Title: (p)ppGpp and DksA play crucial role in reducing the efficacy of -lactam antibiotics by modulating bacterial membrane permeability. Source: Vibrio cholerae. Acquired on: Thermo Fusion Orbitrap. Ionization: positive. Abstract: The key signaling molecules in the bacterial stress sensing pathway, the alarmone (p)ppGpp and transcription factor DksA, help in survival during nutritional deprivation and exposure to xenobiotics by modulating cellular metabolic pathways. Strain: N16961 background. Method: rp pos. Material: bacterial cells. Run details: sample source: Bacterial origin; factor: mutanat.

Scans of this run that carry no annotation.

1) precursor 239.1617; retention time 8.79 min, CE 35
```text
53.9479=181;
67.0546=213;
81.0702=193;
107.0859=269;
123.0446=422;
149.9839=276;
149.9925=289;
239.1622=1000
```

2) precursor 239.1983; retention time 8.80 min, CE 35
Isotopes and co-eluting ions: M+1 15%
```text
67.0545=126;
85.0732=82;
123.0445=147;
123.0811=97;
162.9268=67;
239.1990=1000
```

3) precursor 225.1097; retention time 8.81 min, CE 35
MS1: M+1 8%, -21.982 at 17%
```text
69.0701=946;
81.0702=969;
82.9003=977;
95.0859=897;
97.0563=884;
109.1012=843;
188.9353=846;
225.1106=1000
```

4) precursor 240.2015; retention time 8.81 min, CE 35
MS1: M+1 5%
```text
68.9408=396;
90.9720=339;
197.9947=346;
204.7889=362;
240.2023=1000
```

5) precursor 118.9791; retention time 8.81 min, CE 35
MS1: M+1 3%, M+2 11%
```text
73.0977=970;
78.9328=819;
100.6134=785;
112.7963=1000
```

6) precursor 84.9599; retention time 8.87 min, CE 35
```text
52.3012=1000;
70.4280=934;
76.5399=836;
77.4073=950
```

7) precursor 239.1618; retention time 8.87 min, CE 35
```text
62.0951=121;
117.0729=127;
123.0444=304;
123.0806=195;
126.1682=124;
143.8488=140;
147.1404=127;
239.1625=1000
```

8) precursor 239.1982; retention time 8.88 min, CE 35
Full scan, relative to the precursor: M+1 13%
```text
123.0446=88;
123.0809=112;
213.1354=82;
239.1989=1000
```

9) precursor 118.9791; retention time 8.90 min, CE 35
```text
53.0064=753;
54.6107=739;
55.6830=808;
59.1989=830;
62.4638=910;
64.5650=808;
69.8675=1000;
70.4080=714;
82.2259=775
```

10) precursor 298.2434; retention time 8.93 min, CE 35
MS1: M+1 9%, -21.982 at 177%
```text
146.1282=58;
176.8171=59;
298.2445=1000
```

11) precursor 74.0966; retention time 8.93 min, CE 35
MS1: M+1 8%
```text
72.2894=88;
74.0968=1000
```

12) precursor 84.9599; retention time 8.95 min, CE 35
```text
50.4022=864;
51.7158=984;
52.3060=960;
57.8032=874;
65.0611=967;
65.7703=1000;
71.6440=988;
78.8227=894;
81.1239=822
```
